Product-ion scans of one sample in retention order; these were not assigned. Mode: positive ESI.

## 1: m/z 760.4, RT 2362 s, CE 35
383.3 (6) | 443.2 (4) | 496.1 (7) | 512.3 (3) | 524.3 (2) | 530.5 (5) | 546.3 (3) | 593.2 (3) | 594.2 (3) | 601.3 (4) | 611.3 (64) | 629.4 (100) | 724.5 (2) | 741.6 (3) | 742.4 (14).

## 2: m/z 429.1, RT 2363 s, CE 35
319.1 (6) | 341.2 (100) | 358.6 (9) | 410.3 (4) | 411.1 (10).

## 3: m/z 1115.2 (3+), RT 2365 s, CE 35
571.5 (16) | 654.6 (13) | 658.6 (24) | 845.0 (20) | 900.6 (9) | 918.7 (17) | 954.1 (17) | 1018.6 (36) | 1091.0 (8) | 1091.9 (13) | 1100.0 (9) | 1144.7 (100) | 1145.8 (18) | 1307.9 (32) | 1343.2 (13) | 1343.8 (15) | 1386.6 (16) | 1387.3 (9) | 1407.7 (17) | 1439.0 (18) | 1506.7 (54) | 1507.8 (20) | 1534.4 (11) | 1584.8 (10) | 1706.3 (15) | 1707.0 (19) | 1707.8 (11) | 1835.8 (13).

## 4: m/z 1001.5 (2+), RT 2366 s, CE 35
667.1 (11) | 700.3 (12) | 701.5 (15) | 702.5 (8) | 758.7 (24) | 773.2 (17) | 821.1 (11) | 829.5 (13) | 830.1 (55) | 845.7 (18) | 846.7 (15) | 887.9 (8) | 932.5 (37) | 933.5 (30) | 934.9 (13) | 936.1 (12) | 944.4 (100) | 945.2 (12) | 971.4 (8) | 975.1 (11) | 983.4 (43) | 984.1 (29) | 985.2 (8) | 1045.7 (51) | 1046.8 (25) | 1187.8 (37) | 1188.9 (16) | 1300.8 (18).

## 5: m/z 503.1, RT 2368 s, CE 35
221.2 (12) | 265.1 (5) | 276.2 (2) | 281.1 (100) | 298.5 (9) | 341.1 (11) | 347.1 (2) | 358.6 (3) | 375.2 (2) | 389.0 (4) | 408.2 (2) | 409.2 (2) | 414.5 (3) | 415.2 (23) | 422.8 (2) | 442.9 (3) | 444.3 (3) | 456.5 (3) | 458.5 (3) | 465.4 (3) | 466.5 (3) | 467.1 (5) | 477.7 (2) | 482.5 (3) | 483.1 (2) | 484.3 (18) | 485.2 (30) | 493.1 (2).

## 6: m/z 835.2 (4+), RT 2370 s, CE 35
379.8 (13) | 596.4 (12) | 605.3 (16) | 658.0 (11) | 661.8 (12) | 758.5 (46) | 759.4 (38) | 765.3 (83) | 780.1 (27) | 780.8 (15) | 797.0 (20) | 803.1 (46) | 816.8 (19) | 817.6 (26) | 819.9 (17) | 822.1 (100) | 845.6 (10) | 855.0 (19) | 881.8 (20) | 932.6 (32) | 951.1 (13) | 1008.9 (77) | 1045.7 (17) | 1065.3 (24) | 1204.1 (21) | 1247.2 (11) | 1281.9 (13) | 1291.0 (34).

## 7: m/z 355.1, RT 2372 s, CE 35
267.0 (100) | 284.9 (16) | 337.2 (4) | 339.2 (4).

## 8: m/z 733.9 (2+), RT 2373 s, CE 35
545.1 (7) | 575.5 (22) | 579.4 (19) | 602.3 (7) | 609.8 (8) | 616.1 (5) | 619.0 (21) | 620.4 (10) | 645.4 (7) | 646.3 (6) | 650.4 (10) | 654.4 (23) | 659.4 (38) | 660.3 (5) | 668.5 (100) | 669.1 (6) | 712.4 (7) | 714.5 (9) | 715.2 (14) | 716.0 (14) | 724.7 (13) | 757.5 (11) | 822.4 (7) | 921.7 (16) | 973.5 (8) | 987.7 (5) | 1034.6 (12) | 1149.8 (12).

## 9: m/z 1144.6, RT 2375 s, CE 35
487.4 (7) | 511.3 (9) | 571.5 (13) | 574.4 (9) | 628.3 (7) | 640.5 (16) | 641.3 (8) | 658.6 (18) | 691.5 (7) | 718.4 (7) | 752.0 (7) | 753.8 (8) | 834.5 (8) | 869.5 (15) | 883.4 (18) | 900.7 (8) | 1100.7 (32) | 1102.6 (9) | 1108.9 (22) | 1110.0 (14) | 1113.6 (10) | 1114.8 (56) | 1116.1 (9) | 1117.8 (10) | 1126.0 (49) | 1126.9 (82) | 1127.7 (100) | 1129.8 (20).

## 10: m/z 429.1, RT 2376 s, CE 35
319.0 (5) | 341.0 (100) | 357.7 (3) | 358.7 (9) | 410.3 (3) | 411.1 (7).

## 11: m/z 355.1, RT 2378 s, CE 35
267.0 (100) | 284.9 (16) | 337.1 (4) | 339.1 (5).

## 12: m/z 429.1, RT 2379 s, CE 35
318.9 (6) | 341.1 (100) | 357.8 (2) | 358.7 (9) | 410.4 (4) | 411.1 (9).

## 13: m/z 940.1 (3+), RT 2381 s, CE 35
676.6 (8) | 776.7 (19) | 838.6 (8) | 846.0 (9) | 852.1 (7) | 882.9 (100) | 893.8 (7) | 902.5 (9) | 903.3 (8) | 904.2 (27) | 921.3 (10) | 922.1 (20) | 922.8 (11) | 928.3 (18) | 990.7 (40) | 991.5 (9) | 1026.1 (57) | 1026.7 (85) | 1075.6 (20) | 1076.3 (28) | 1156.0 (36) | 1199.4 (28) | 1224.9 (7) | 1237.6 (7) | 1242.9 (25) | 1286.6 (49) | 1287.5 (7) | 1345.4 (7).

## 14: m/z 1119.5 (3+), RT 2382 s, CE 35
571.5 (22) | 572.7 (14) | 654.7 (22) | 658.4 (23) | 852.0 (19) | 962.1 (14) | 983.8 (20) | 1011.4 (17) | 1025.4 (23) | 1026.1 (31) | 1075.3 (12) | 1089.8 (20) | 1098.3 (82) | 1099.3 (30) | 1101.4 (23) | 1102.4 (21) | 1144.8 (100) | 1145.9 (35) | 1307.9 (23) | 1341.8 (12) | 1350.7 (15) | 1351.6 (12) | 1393.8 (20) | 1394.9 (14) | 1421.7 (16) | 1520.7 (32) | 1521.7 (25) | 1721.2 (31).

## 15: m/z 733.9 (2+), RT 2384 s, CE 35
545.6 (7) | 554.5 (16) | 575.5 (13) | 579.2 (12) | 602.9 (8) | 610.1 (13) | 618.9 (23) | 619.6 (9) | 620.3 (9) | 636.8 (13) | 645.5 (17) | 646.1 (7) | 650.7 (12) | 654.6 (23) | 659.5 (56) | 668.6 (100) | 686.8 (10) | 688.0 (7) | 712.0 (9) | 713.0 (11) | 714.9 (21) | 715.8 (30) | 921.6 (17) | 973.6 (7) | 987.4 (9) | 1034.8 (7) | 1104.0 (7) | 1149.9 (10).

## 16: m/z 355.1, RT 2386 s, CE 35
267.1 (100) | 285.0 (18) | 337.1 (5) | 339.1 (5).

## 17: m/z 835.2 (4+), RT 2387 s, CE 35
596.6 (13) | 605.7 (14) | 758.5 (62) | 759.5 (32) | 765.5 (51) | 766.5 (20) | 776.4 (15) | 780.3 (26) | 797.7 (13) | 803.1 (34) | 804.0 (11) | 817.5 (15) | 818.4 (27) | 821.0 (11) | 822.5 (100) | 855.6 (12) | 881.9 (14) | 896.6 (11) | 932.5 (14) | 951.3 (18) | 991.7 (10) | 1008.5 (10) | 1009.4 (42) | 1065.5 (19) | 1077.8 (23) | 1204.2 (10) | 1291.3 (21) | 1292.4 (18).

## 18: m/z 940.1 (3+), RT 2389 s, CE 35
776.6 (15) | 777.3 (9) | 789.6 (14) | 791.4 (12) | 809.3 (19) | 821.2 (11) | 837.7 (9) | 838.6 (9) | 852.3 (15) | 882.8 (100) | 883.6 (12) | 904.5 (15) | 921.6 (18) | 922.6 (27) | 928.2 (18) | 990.8 (82) | 1017.3 (17) | 1026.1 (68) | 1026.7 (91) | 1055.5 (11) | 1075.9 (64) | 1152.7 (10) | 1155.9 (35) | 1175.5 (15) | 1199.4 (29) | 1242.9 (26) | 1277.3 (10) | 1286.5 (53).

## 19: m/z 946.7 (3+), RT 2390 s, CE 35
786.3 (17) | 787.5 (18) | 858.3 (34) | 882.9 (100) | 883.7 (23) | 892.3 (100) | 910.5 (38) | 928.5 (37) | 929.3 (29) | 990.7 (85) | 991.7 (28) | 1000.3 (75) | 1026.1 (100) | 1026.7 (67) | 1027.4 (25) | 1035.3 (28) | 1035.9 (79) | 1036.8 (35) | 1075.5 (43) | 1076.5 (46) | 1085.0 (28) | 1156.8 (18) | 1165.5 (34) | 1166.2 (22) | 1199.3 (23) | 1209.0 (40) | 1252.4 (18) | 1296.0 (93).

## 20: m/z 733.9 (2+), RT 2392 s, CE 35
575.6 (34) | 579.5 (30) | 602.6 (11) | 604.6 (8) | 610.2 (14) | 612.0 (8) | 618.9 (22) | 619.7 (16) | 620.6 (9) | 646.0 (15) | 650.8 (20) | 654.5 (36) | 655.4 (11) | 659.7 (91) | 668.4 (100) | 669.0 (67) | 702.2 (9) | 715.3 (11) | 716.2 (42) | 717.0 (8) | 724.9 (16) | 757.7 (11) | 822.5 (11) | 921.5 (19) | 973.6 (12) | 1034.6 (20) | 1102.7 (9) | 1150.6 (10).

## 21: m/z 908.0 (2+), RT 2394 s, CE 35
491.2 (3) | 560.2 (5) | 571.4 (3) | 629.3 (4) | 647.3 (7) | 665.3 (4) | 673.3 (6) | 699.5 (6) | 742.4 (11) | 743.4 (2) | 760.4 (25) | 761.5 (6) | 776.2 (2) | 778.5 (10) | 827.5 (3) | 889.9 (2) | 890.7 (2) | 1020.7 (2) | 1037.6 (100) | 1038.7 (28) | 1098.6 (4) | 1150.7 (8) | 1151.7 (3) | 1226.8 (2) | 1237.7 (7) | 1238.8 (4) | 1324.8 (11) | 1325.7 (5).

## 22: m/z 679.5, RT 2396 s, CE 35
209.2 (7) | 210.3 (2) | 226.2 (3) | 326.4 (4) | 336.3 (6) | 435.3 (18) | 436.4 (3) | 452.5 (7) | 453.5 (4) | 552.6 (2) | 562.5 (5) | 569.6 (3) | 643.4 (5) | 661.0 (9) | 661.6 (100).

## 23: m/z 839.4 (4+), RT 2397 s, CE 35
379.9 (15) | 590.5 (15) | 596.7 (13) | 758.5 (100) | 759.5 (35) | 765.1 (32) | 770.3 (15) | 770.9 (86) | 771.7 (21) | 802.7 (25) | 808.7 (87) | 815.6 (13) | 821.2 (18) | 821.9 (36) | 822.9 (18) | 826.1 (91) | 854.4 (13) | 855.0 (23) | 860.1 (12) | 860.8 (35) | 866.3 (16) | 896.6 (31) | 941.4 (15) | 998.7 (16) | 999.4 (21) | 1016.9 (31) | 1212.2 (14) | 1299.6 (33).

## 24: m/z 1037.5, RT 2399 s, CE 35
339.2 (9) | 407.2 (9) | 467.4 (9) | 501.2 (9) | 569.3 (9) | 571.4 (29) | 586.7 (10) | 614.4 (23) | 642.6 (9) | 664.4 (26) | 682.4 (16) | 699.5 (38) | 711.5 (26) | 716.4 (13) | 728.5 (27) | 809.6 (13) | 810.6 (57) | 827.5 (17) | 863.6 (10) | 873.5 (17) | 874.5 (25) | 891.5 (39) | 892.8 (11) | 909.6 (20) | 950.7 (10) | 1002.6 (16) | 1019.5 (87) | 1020.6 (100).

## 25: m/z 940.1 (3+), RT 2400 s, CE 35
776.6 (11) | 777.5 (13) | 790.9 (8) | 791.5 (10) | 809.3 (18) | 846.1 (13) | 852.2 (9) | 882.8 (100) | 883.6 (19) | 903.8 (11) | 905.2 (8) | 919.1 (14) | 922.6 (25) | 923.6 (9) | 928.8 (19) | 990.9 (49) | 991.8 (9) | 1017.0 (10) | 1026.1 (75) | 1026.9 (91) | 1075.9 (27) | 1076.7 (10) | 1155.9 (26) | 1199.5 (28) | 1200.4 (9) | 1242.9 (9) | 1286.3 (35) | 1287.1 (25).

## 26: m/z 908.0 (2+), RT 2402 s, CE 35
378.1 (3) | 560.2 (6) | 571.4 (4) | 629.4 (4) | 647.3 (7) | 665.3 (4) | 673.3 (6) | 699.4 (10) | 742.3 (14) | 743.5 (3) | 760.4 (30) | 761.4 (6) | 777.9 (3) | 778.5 (10) | 779.5 (3) | 890.0 (3) | 890.8 (4) | 1020.6 (3) | 1037.1 (10) | 1037.7 (100) | 1038.7 (34) | 1098.6 (3) | 1150.7 (7) | 1237.8 (7) | 1238.8 (4) | 1324.8 (12) | 1325.9 (5) | 1373.7 (3).

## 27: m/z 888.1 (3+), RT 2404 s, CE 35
601.6 (14) | 714.8 (9) | 758.5 (15) | 780.3 (9) | 795.7 (12) | 833.6 (7) | 836.6 (10) | 837.3 (7) | 845.6 (9) | 856.9 (7) | 869.9 (7) | 871.0 (47) | 876.8 (82) | 932.5 (16) | 951.4 (45) | 1008.9 (100) | 1009.9 (12) | 1045.8 (8) | 1065.5 (74) | 1066.4 (8) | 1116.0 (39) | 1164.6 (7) | 1173.0 (26) | 1173.9 (6) | 1192.6 (12) | 1193.6 (8) | 1201.2 (24) | 1201.9 (29).

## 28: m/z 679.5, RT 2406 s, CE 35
209.2 (5) | 210.2 (4) | 226.1 (5) | 326.3 (6) | 335.5 (2) | 336.4 (7) | 337.3 (2) | 417.5 (3) | 435.4 (20) | 436.5 (4) | 452.4 (6) | 453.5 (4) | 552.8 (2) | 562.5 (4) | 564.9 (2) | 569.6 (2) | 577.0 (2) | 620.0 (3) | 633.0 (3) | 643.3 (8) | 661.1 (29) | 661.7 (100).

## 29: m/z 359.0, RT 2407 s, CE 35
265.0 (2) | 267.1 (2) | 268.1 (5) | 269.1 (14) | 270.0 (15) | 271.1 (5) | 286.3 (2) | 288.1 (3) | 299.2 (3) | 300.1 (3) | 313.1 (4) | 314.9 (5) | 316.7 (2) | 317.8 (4) | 327.0 (8) | 331.1 (4) | 340.3 (11) | 341.0 (100) | 342.0 (4) | 343.0 (3) | 350.4 (3) | 359.0 (4).

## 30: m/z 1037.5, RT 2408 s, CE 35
339.2 (22) | 571.4 (30) | 664.3 (27) | 699.5 (53) | 711.5 (36) | 716.4 (22) | 728.5 (42) | 790.6 (23) | 793.3 (25) | 808.6 (53) | 810.5 (71) | 846.1 (23) | 873.5 (26) | 891.4 (42) | 892.0 (23) | 893.0 (49) | 909.0 (22) | 909.7 (22) | 922.4 (25) | 923.4 (21) | 940.7 (21) | 991.0 (32) | 1011.2 (20) | 1015.0 (25) | 1015.7 (35) | 1018.8 (91) | 1019.7 (98) | 1020.6 (100).

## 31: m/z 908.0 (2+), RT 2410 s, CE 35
378.2 (2) | 447.2 (2) | 491.0 (2) | 560.2 (4) | 571.4 (4) | 629.2 (4) | 647.2 (7) | 673.2 (6) | 699.4 (8) | 732.2 (2) | 742.4 (13) | 743.4 (4) | 760.4 (25) | 761.5 (6) | 778.4 (14) | 779.5 (4) | 810.4 (2) | 827.5 (3) | 890.4 (8) | 1037.6 (100) | 1038.8 (30) | 1098.6 (3) | 1150.7 (8) | 1151.7 (3) | 1237.8 (6) | 1238.9 (3) | 1324.7 (12) | 1325.7 (6).

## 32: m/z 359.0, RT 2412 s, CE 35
212.2 (3) | 261.1 (2) | 265.1 (3) | 267.1 (2) | 268.1 (6) | 269.1 (13) | 270.1 (19) | 271.1 (6) | 286.9 (4) | 287.9 (3) | 297.3 (3) | 300.1 (4) | 301.2 (3) | 313.3 (3) | 314.4 (3) | 315.2 (4) | 317.9 (3) | 323.1 (3) | 327.1 (8) | 330.1 (2) | 331.1 (4) | 338.4 (2) | 339.1 (7) | 340.5 (27) | 341.1 (100) | 342.1 (7) | 343.1 (3) | 358.8 (8).

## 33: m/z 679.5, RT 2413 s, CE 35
209.2 (4) | 210.2 (2) | 226.2 (3) | 326.4 (3) | 336.3 (8) | 417.6 (2) | 435.4 (13) | 436.3 (4) | 452.3 (6) | 453.5 (4) | 507.3 (2) | 562.5 (4) | 565.0 (8) | 569.6 (3) | 594.6 (3) | 607.0 (3) | 619.1 (2) | 620.1 (6) | 633.0 (3) | 642.9 (6) | 643.6 (3) | 647.4 (2) | 660.0 (7) | 661.6 (100) | 662.8 (2) | 669.6 (3).

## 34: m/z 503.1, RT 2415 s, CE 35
221.2 (8) | 264.9 (2) | 281.1 (100) | 298.7 (8) | 341.2 (13) | 389.3 (3) | 407.2 (2) | 415.1 (24) | 427.2 (2) | 429.1 (2) | 431.2 (2) | 443.1 (4) | 444.0 (4) | 457.0 (3) | 458.1 (2) | 465.0 (2) | 467.1 (5) | 483.3 (4) | 484.2 (12) | 485.1 (28) | 486.2 (3).

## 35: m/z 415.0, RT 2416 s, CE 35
327.0 (100) | 344.2 (4) | 344.8 (8) | 379.2 (2) | 395.1 (2) | 396.4 (9) | 397.2 (14) | 399.2 (5).

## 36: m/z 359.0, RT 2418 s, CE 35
246.3 (4) | 264.9 (3) | 268.1 (6) | 269.0 (9) | 269.9 (21) | 271.1 (7) | 278.9 (3) | 287.1 (3) | 288.0 (3) | 299.9 (3) | 313.1 (2) | 315.0 (3) | 317.9 (3) | 327.0 (8) | 331.4 (2) | 339.1 (4) | 340.9 (100) | 342.1 (5) | 343.1 (3) | 358.9 (3).

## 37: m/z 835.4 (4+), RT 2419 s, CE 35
605.9 (20) | 661.9 (18) | 711.2 (19) | 714.7 (22) | 719.6 (29) | 720.8 (19) | 758.6 (62) | 759.6 (40) | 765.3 (73) | 765.9 (29) | 780.2 (32) | 788.6 (28) | 802.9 (49) | 803.7 (19) | 816.9 (66) | 818.0 (66) | 822.0 (100) | 823.0 (20) | 855.1 (25) | 932.6 (26) | 947.5 (19) | 951.4 (34) | 1008.9 (66) | 1045.8 (18) | 1065.1 (22) | 1247.6 (21) | 1290.6 (18) | 1291.6 (28).

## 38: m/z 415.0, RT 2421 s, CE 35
301.2 (3) | 327.0 (100) | 344.6 (13) | 396.2 (7) | 397.0 (15) | 399.1 (5).

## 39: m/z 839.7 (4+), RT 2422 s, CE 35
653.5 (13) | 758.5 (88) | 759.7 (33) | 764.7 (13) | 770.8 (100) | 771.8 (22) | 775.3 (18) | 802.4 (16) | 803.3 (15) | 808.6 (54) | 809.5 (14) | 819.9 (25) | 821.0 (33) | 821.8 (73) | 822.8 (19) | 826.1 (80) | 826.8 (36) | 827.5 (16) | 830.2 (15) | 854.5 (21) | 860.5 (28) | 987.7 (15) | 999.1 (24) | 1055.2 (16) | 1255.6 (14) | 1290.5 (14) | 1299.1 (29) | 1299.9 (21).

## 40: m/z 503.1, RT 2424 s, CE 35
221.0 (11) | 265.2 (3) | 281.1 (100) | 298.7 (12) | 327.1 (3) | 341.1 (16) | 388.1 (3) | 389.0 (4) | 408.9 (2) | 415.1 (30) | 442.7 (3) | 443.9 (6) | 456.2 (2) | 458.9 (6) | 461.8 (3) | 464.8 (4) | 466.9 (3) | 482.1 (2) | 483.1 (5) | 484.4 (15) | 485.1 (30) | 486.2 (5) | 502.7 (3).

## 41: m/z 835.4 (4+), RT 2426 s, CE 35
379.8 (27) | 596.5 (14) | 658.1 (14) | 714.6 (18) | 758.6 (46) | 759.7 (24) | 765.2 (84) | 776.2 (15) | 780.3 (45) | 793.9 (15) | 799.0 (13) | 802.7 (33) | 803.7 (20) | 816.2 (13) | 817.0 (42) | 817.9 (41) | 820.2 (29) | 821.0 (14) | 822.3 (100) | 861.3 (16) | 881.5 (21) | 932.7 (26) | 950.9 (17) | 1009.0 (49) | 1013.3 (14) | 1203.9 (29) | 1204.7 (14) | 1291.0 (51).

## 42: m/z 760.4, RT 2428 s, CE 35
328.3 (3) | 381.3 (2) | 443.4 (3) | 496.3 (7) | 512.2 (3) | 530.3 (4) | 546.4 (3) | 565.5 (2) | 583.3 (3) | 593.3 (4) | 594.3 (3) | 601.3 (5) | 611.3 (62) | 624.1 (2) | 629.3 (100) | 646.0 (4) | 673.0 (3) | 697.1 (3) | 701.1 (3) | 714.0 (2) | 723.1 (3) | 724.0 (5) | 729.2 (2) | 739.5 (5) | 740.9 (3) | 741.9 (20) | 742.6 (21) | 747.8 (2).

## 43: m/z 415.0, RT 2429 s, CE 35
321.0 (3) | 327.1 (100) | 344.2 (2) | 344.9 (12) | 370.9 (2) | 396.2 (10) | 397.1 (14) | 398.3 (3) | 399.1 (4).

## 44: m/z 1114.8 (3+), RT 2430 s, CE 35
564.3 (15) | 572.8 (17) | 630.3 (16) | 654.5 (17) | 658.5 (40) | 845.1 (24) | 953.9 (25) | 1019.0 (53) | 1019.7 (15) | 1083.2 (17) | 1088.0 (26) | 1091.5 (55) | 1092.3 (20) | 1094.0 (15) | 1097.1 (45) | 1144.7 (100) | 1145.8 (49) | 1307.8 (34) | 1308.8 (15) | 1334.6 (15) | 1343.5 (25) | 1407.9 (16) | 1408.8 (16) | 1506.7 (46) | 1507.8 (28) | 1534.7 (22) | 1585.5 (19) | 1707.0 (26).

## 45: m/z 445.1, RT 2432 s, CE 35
187.0 (2) | 224.3 (3) | 233.3 (3) | 341.1 (24) | 351.1 (3) | 356.6 (5) | 357.4 (4) | 358.6 (5) | 381.5 (4) | 384.9 (3) | 386.0 (4) | 398.9 (6) | 399.8 (2) | 400.6 (3) | 403.8 (3) | 409.2 (7) | 414.3 (2) | 415.3 (2) | 416.6 (4) | 425.1 (7) | 426.4 (19) | 427.1 (43) | 428.4 (28) | 429.1 (100) | 435.7 (3) | 445.1 (3).

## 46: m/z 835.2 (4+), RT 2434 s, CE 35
379.8 (22) | 596.5 (30) | 605.5 (25) | 714.6 (31) | 758.5 (87) | 759.3 (33) | 762.0 (18) | 764.6 (17) | 765.4 (83) | 780.2 (79) | 797.2 (27) | 803.2 (100) | 816.2 (28) | 817.2 (83) | 818.1 (21) | 819.3 (21) | 820.4 (21) | 821.9 (91) | 824.8 (18) | 855.1 (32) | 951.1 (36) | 1008.8 (70) | 1009.6 (35) | 1038.6 (21) | 1065.1 (23) | 1204.5 (24) | 1247.6 (18) | 1291.7 (40).

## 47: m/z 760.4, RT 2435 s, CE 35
382.9 (5) | 496.2 (6) | 498.3 (3) | 516.4 (3) | 530.4 (5) | 546.4 (3) | 566.1 (2) | 594.2 (5) | 601.4 (7) | 611.2 (61) | 628.8 (10) | 629.5 (100) | 645.2 (3) | 646.2 (3) | 664.1 (2) | 673.4 (3) | 699.8 (4) | 700.7 (3) | 714.6 (3) | 715.4 (3) | 716.4 (2) | 721.9 (4) | 723.4 (5) | 724.2 (7) | 737.7 (4) | 741.4 (11) | 742.2 (37) | 743.0 (8).

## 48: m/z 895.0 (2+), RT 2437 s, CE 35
757.7 (26) | 767.0 (21) | 806.7 (23) | 827.5 (50) | 837.5 (21) | 845.4 (37) | 848.2 (33) | 857.5 (21) | 858.7 (21) | 863.0 (26) | 866.9 (41) | 872.6 (77) | 873.6 (27) | 874.6 (30) | 875.6 (23) | 876.6 (100) | 877.7 (29) | 879.3 (21) | 882.7 (33) | 932.6 (22) | 959.2 (28) | 1016.9 (30) | 1017.9 (36) | 1027.2 (25) | 1124.2 (48) | 1125.0 (22) | 1201.9 (23) | 1209.1 (28).

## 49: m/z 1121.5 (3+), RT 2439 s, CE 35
572.5 (17) | 657.3 (16) | 658.6 (20) | 901.8 (24) | 1008.8 (24) | 1028.7 (33) | 1029.7 (31) | 1078.5 (19) | 1087.2 (15) | 1092.0 (16) | 1092.9 (18) | 1096.4 (15) | 1097.1 (21) | 1100.7 (56) | 1101.5 (100) | 1103.8 (30) | 1104.7 (53) | 1144.7 (76) | 1146.0 (44) | 1307.7 (31) | 1308.6 (18) | 1309.6 (15) | 1353.6 (28) | 1396.9 (23) | 1495.2 (24) | 1544.4 (28) | 1545.2 (20) | 1595.4 (22).

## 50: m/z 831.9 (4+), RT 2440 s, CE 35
443.2 (14) | 555.3 (13) | 639.5 (14) | 651.1 (13) | 653.5 (19) | 707.7 (12) | 758.5 (37) | 773.0 (38) | 798.3 (13) | 812.1 (24) | 813.1 (33) | 814.0 (57) | 815.8 (22) | 816.6 (22) | 818.6 (84) | 850.6 (14) | 882.0 (24) | 891.1 (14) | 932.7 (19) | 948.8 (15) | 992.8 (18) | 1001.7 (100) | 1012.9 (18) | 1027.6 (12) | 1033.7 (18) | 1058.3 (21) | 1069.7 (14) | 1284.1 (13).

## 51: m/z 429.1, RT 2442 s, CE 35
318.8 (5) | 341.0 (100) | 358.6 (13) | 410.3 (3) | 411.1 (6).

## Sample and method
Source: Homo sapiens
MS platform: Thermo LTQ XL
Method: gel loaded with 2ug_Protein
Material: sweat
Fraction: gel slice N
Treatment: exercise on treadmill
This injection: chromatography: Reversed phase; Easy-Spray PepMap 50µm x 150µm, 100Å, 2µm
Title: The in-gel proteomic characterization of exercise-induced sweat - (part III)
